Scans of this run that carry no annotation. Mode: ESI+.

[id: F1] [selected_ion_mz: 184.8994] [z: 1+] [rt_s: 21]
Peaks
• 80.9481 ... 100
• 84.9598 ... 24
• 102.0221 ... 5
• 102.9703 ... 3
• 112.0064 ... 8
• 119.9877 ... 4
• 120.9885 ... 5
• 125.9864 ... 3
• 130.0168 ... 42
• 137.9984 ... 3
• 138.9993 ... 5
• 143.9966 ... 5
• 144.0320 ... 7
• 148.0272 ... 6

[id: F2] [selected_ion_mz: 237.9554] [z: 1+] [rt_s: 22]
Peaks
• 80.9482 ... 11
• 82.9451 ... 8
• 84.9599 ... 22
• 110.0087 ... 8
• 128.0193 ... 35
• 130.0167 ... 8
• 196.8926 ... 8
• 200.9232 ... 100
• 209.9558 ... 11
• 214.9037 ... 32
• 214.9359 ... 7
• 218.9341 ... 49
• 223.9395 ... 45
• 232.9144 ... 14

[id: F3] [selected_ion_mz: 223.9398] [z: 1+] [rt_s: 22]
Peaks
• 84.9598 ... 11
• 86.9927 ... 6
• 100.0242 ... 8
• 105.0033 ... 5
• 110.0087 ... 11
• 128.0193 ... 53
• 130.0168 ... 8
• 146.0300 ... 8
• 200.9232 ... 100
• 209.9560 ... 31
• 218.8993 ... 6
• 218.9339 ... 71
• 218.9837 ... 18
• 223.9394 ... 39

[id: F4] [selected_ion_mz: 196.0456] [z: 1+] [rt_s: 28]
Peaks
• 87.0442 ... 23
• 100.0242 ... 4
• 113.9638 ... 7
• 133.0319 ... 47
• 151.0422 ... 18
• 152.0560 ... 7
• 154.9321 ... 6
• 172.9422 ... 14
• 172.9928 ... 8
• 173.0297 ... 78
• 181.0596 ... 29
• 190.9534 ... 15
• 191.0400 ... 100
• 196.0454 ... 62

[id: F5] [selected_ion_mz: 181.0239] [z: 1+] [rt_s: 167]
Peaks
• 81.9044 ... 2
• 82.0350 ... 2
• 95.0855 ... 2
• 107.0856 ... 2
• 111.9685 ... 18
• 121.1013 ... 3
• 123.0801 ... 2
• 129.9790 ... 4
• 139.9639 ... 3
• 140.0682 ... 40
• 157.9739 ... 3
• 163.0743 ... 1
• 163.1112 ... 2
• 181.0237 ... 100

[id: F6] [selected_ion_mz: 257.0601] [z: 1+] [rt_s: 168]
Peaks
• 84.9598 ... 2
• 140.0682 ... 74
• 151.0066 ... 8
• 152.0142 ... 3
• 169.0174 ... 11
• 187.0273 ... 8
• 193.0172 ... 8
• 211.0278 ... 100
• 229.0386 ... 51
• 234.0436 ... 13
• 252.0550 ... 3

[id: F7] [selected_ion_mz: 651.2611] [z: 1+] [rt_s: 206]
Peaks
• 306.2589 ... 3
• 477.3021 ... 4
• 490.1687 ... 8
• 517.1579 ... 6
• 518.1627 ... 8
• 533.1439 ... 5
• 534.1570 ... 88
• 545.1500 ... 7
• 546.1589 ... 18
• 549.1794 ... 51
• 577.1757 ... 100

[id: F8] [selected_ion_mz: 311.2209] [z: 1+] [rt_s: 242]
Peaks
• 79.0544 ... 6
• 81.0700 ... 9
• 93.0701 ... 7
• 95.0857 ... 9
• 107.0856 ... 10
• 109.1013 ... 6
• 119.0855 ... 7
• 125.0962 ... 6
• 133.1010 ... 6
• 147.1165 ... 6
• 265.2161 ... 6
• 275.2000 ... 17
• 293.2114 ... 32
• 311.2194 ... 100

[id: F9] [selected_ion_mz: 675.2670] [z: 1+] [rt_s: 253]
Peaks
• 105.1335 ... 5
• 132.1644 ... 5
• 171.9353 ... 5
• 226.2189 ... 5
• 497.1803 ... 11
• 643.2388 ... 9
• 644.2465 ... 17
• 657.2554 ... 11
• 675.2654 ... 100

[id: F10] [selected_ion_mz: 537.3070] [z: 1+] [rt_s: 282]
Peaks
• 173.9852 ... 3
• 199.0142 ... 8
• 227.0092 ... 28
• 240.9883 ... 10
• 269.0195 ... 14
• 325.9111 ... 4
• 537.3041 ... 100

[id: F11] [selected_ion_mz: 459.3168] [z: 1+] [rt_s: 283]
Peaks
• 175.0825 ... 2
• 177.0612 ... 54
• 201.0608 ... 5
• 219.0716 ... 17
• 279.1321 ... 1
• 459.3168 ... 100

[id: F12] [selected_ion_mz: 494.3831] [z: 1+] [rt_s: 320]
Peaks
• 391.3185 ... 30
• 407.3133 ... 100
• 494.3817 ... 33

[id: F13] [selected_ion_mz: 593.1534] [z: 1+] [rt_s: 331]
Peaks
• 517.1547 ... 4
• 518.1636 ... 4
• 529.1537 ... 5
• 545.1490 ... 13
• 546.1572 ... 100
• 547.1641 ... 19

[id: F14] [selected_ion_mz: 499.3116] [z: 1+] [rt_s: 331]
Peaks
• 79.9997 ... 2
• 173.0300 ... 11
• 174.0135 ... 2
• 189.0606 ... 3
• 191.0403 ... 49
• 215.0397 ... 8
• 216.0249 ... 3
• 233.0506 ... 12
• 247.7281 ... 2
• 499.3115 ... 100

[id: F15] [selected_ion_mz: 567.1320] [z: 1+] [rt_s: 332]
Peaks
• 173.0295 ... 4
• 191.0401 ... 13
• 322.8350 ... 3
• 409.9904 ... 4
• 462.0984 ... 4
• 499.3128 ... 37
• 559.0219 ... 4
• 567.1315 ... 100

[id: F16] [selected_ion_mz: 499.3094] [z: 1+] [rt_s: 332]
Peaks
• 90.9764 ... 3
• 133.0668 ... 2
• 173.0296 ... 10
• 189.0597 ... 3
• 191.0403 ... 55
• 215.0401 ... 8
• 233.0513 ... 10
• 244.9874 ... 2
• 481.2972 ... 3
• 499.3112 ... 100

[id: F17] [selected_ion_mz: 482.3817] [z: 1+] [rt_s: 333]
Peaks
• 379.3184 ... 30
• 395.3133 ... 100
• 482.3816 ... 36

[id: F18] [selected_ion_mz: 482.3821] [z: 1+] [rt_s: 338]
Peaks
• 379.3184 ... 28
• 395.3136 ... 100
• 482.3822 ... 41

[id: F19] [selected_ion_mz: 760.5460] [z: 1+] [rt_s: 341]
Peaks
• 140.0683 ... 100
• 184.0735 ... 5
• 613.4654 ... 3
• 614.4696 ... 13

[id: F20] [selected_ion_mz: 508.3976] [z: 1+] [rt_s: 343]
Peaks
• 268.9645 ... 2
• 405.3333 ... 27
• 421.3290 ... 100
• 508.3975 ... 34

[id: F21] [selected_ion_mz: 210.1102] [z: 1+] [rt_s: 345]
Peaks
• 86.9559 ... 11
• 111.8420 ... 6
• 146.0300 ... 10
• 150.1033 ... 7
• 151.0116 ... 9
• 151.0389 ... 16
• 151.0493 ... 7
• 153.8317 ... 6
• 168.0771 ... 21
• 192.1017 ... 35
• 192.9319 ... 5
• 206.0847 ... 5
• 210.1120 ... 100

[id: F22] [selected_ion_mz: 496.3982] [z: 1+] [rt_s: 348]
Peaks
• 393.3338 ... 31
• 409.3289 ... 100
• 496.3971 ... 33

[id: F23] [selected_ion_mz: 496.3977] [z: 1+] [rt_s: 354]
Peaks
• 393.3338 ... 28
• 409.3291 ... 100
• 496.3974 ... 38

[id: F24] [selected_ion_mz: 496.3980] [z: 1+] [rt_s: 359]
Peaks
• 393.3336 ... 31
• 409.3290 ... 100
• 496.3970 ... 33

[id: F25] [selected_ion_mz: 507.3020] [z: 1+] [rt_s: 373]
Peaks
• 97.0285 ... 100
• 122.9788 ... 4
• 138.9735 ... 3
• 164.9889 ... 6
• 194.9998 ... 27
• 219.0010 ... 3
• 237.0097 ... 12
• 507.3022 ... 94

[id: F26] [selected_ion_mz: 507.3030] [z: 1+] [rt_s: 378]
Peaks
• 91.0724 ... 2
• 97.0285 ... 100
• 104.9681 ... 5
• 122.9787 ... 4
• 138.9740 ... 3
• 164.9892 ... 6
• 194.9998 ... 34
• 227.1185 ... 3
• 237.0104 ... 14
• 507.3025 ... 100

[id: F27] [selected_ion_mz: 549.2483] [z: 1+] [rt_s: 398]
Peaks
• 138.9512 ... 2
• 147.8587 ... 2
• 226.0327 ... 2
• 227.2857 ... 2
• 307.0275 ... 2
• 419.2272 ... 2
• 420.2324 ... 2
• 421.2393 ... 13
• 433.2006 ... 5
• 461.1962 ... 3
• 488.2283 ... 2
• 493.2595 ... 11
• 521.2543 ... 29
• 549.2477 ... 100

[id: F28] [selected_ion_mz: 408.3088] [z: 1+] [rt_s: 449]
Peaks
• 81.0187 ... 100
• 94.0264 ... 40
• 108.0420 ... 14
• 122.0575 ... 8
• 136.0734 ... 13
• 150.0895 ... 9
• 164.1045 ... 19
• 178.1216 ... 9
• 192.1360 ... 9
• 206.1521 ... 14
• 221.1758 ... 17
• 248.1631 ... 7
• 250.1778 ... 95
• 266.1722 ... 21

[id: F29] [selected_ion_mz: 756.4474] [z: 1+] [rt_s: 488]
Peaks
• 203.8997 ... 2
• 205.1187 ... 2
• 246.0935 ... 3
• 416.1704 ... 2
• 444.2532 ... 10
• 594.3551 ... 6
• 608.3748 ... 3
• 626.3892 ... 12
• 756.4473 ... 100

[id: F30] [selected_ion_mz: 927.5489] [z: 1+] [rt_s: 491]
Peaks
• 125.9183 ... 3
• 145.1675 ... 4
• 195.1129 ... 4
• 351.1442 ... 3
• 351.2404 ... 5
• 491.7762 ... 4
• 543.2188 ... 4
• 571.2182 ... 100
• 589.2255 ... 17
• 631.2414 ... 11

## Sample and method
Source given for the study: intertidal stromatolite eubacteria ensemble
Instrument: Q Exactive
Preparation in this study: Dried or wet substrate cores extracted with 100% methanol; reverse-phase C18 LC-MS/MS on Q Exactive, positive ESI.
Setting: Middle of pool
Core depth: bottom
Material: stromatolite substrate core
Extract: methanol (100%)
Method: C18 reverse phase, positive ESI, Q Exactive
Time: day 2
Dataset: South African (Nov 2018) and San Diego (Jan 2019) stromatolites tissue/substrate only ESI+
